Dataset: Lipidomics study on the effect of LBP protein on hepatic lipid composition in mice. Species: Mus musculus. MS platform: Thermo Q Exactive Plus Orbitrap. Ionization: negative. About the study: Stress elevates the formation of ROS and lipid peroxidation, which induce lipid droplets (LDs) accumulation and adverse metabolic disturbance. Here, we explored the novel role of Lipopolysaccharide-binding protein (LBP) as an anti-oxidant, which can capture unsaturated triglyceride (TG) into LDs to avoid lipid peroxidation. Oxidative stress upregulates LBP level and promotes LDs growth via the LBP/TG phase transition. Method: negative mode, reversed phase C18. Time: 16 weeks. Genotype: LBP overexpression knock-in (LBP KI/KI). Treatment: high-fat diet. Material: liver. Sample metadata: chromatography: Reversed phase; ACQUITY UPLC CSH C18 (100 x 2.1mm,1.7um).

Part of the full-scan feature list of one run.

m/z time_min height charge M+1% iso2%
494.6144 20.68 7.1e4 - - -
588.8207 20.68 7.1e4 - - -
838.7826 20.68 6.8e4 - - -
674.8577 20.68 6.3e4 - - -
960.7793 20.68 6.2e4 - - -
736.8269 20.68 6.2e4 - - -
632.9205 20.68 6.2e4 - - -
916.7946 20.68 5.4e4 - - -
1058.7852 20.68 5.3e4 - - -
763.8417 20.68 5.2e4 - - -
566.8999 20.71 2.7e5 1 29 -
458.8777 20.71 1.6e5 - - -
395.8910 20.71 1.4e5 - - -
770.8612 20.71 1.1e5 - - -
599.8540 20.71 8.3e4 - - -
492.6137 20.71 7.9e4 - - -
687.8667 20.71 7.6e4 - - -
878.8234 20.71 6.9e4 - - -
470.8922 20.71 6.0e4 - - -
1054.7770 20.71 5.8e4 - - -
500.9109 20.71 4.8e4 - - -
314.9306 20.71 4.6e4 - - -
802.8121 20.73 3.0e5 - - -
264.9326 20.73 8.0e4 - - -
882.7713 20.73 6.8e4 - - -
814.7834 20.73 6.7e4 - - -
746.7971 20.73 6.5e4 - - -
472.9142 20.73 6.4e4 - - -
923.8173 20.73 6.4e4 - - -
1142.7494 20.73 5.0e4 - - -
470.8693 20.73 4.9e4 - - -
214.9511 20.73 4.8e4 - - -
215.8359 20.73 4.7e4 - - -
826.8115 20.73 4.5e4 - - -
569.8476 20.73 4.5e4 - - -
296.9487 20.73 4.4e4 - - -
760.8367 20.75 1.2e5 - - -
776.8123 20.75 1.2e5 - - -
724.8022 20.75 8.8e4 - - -
828.8234 20.75 8.4e4 - - -
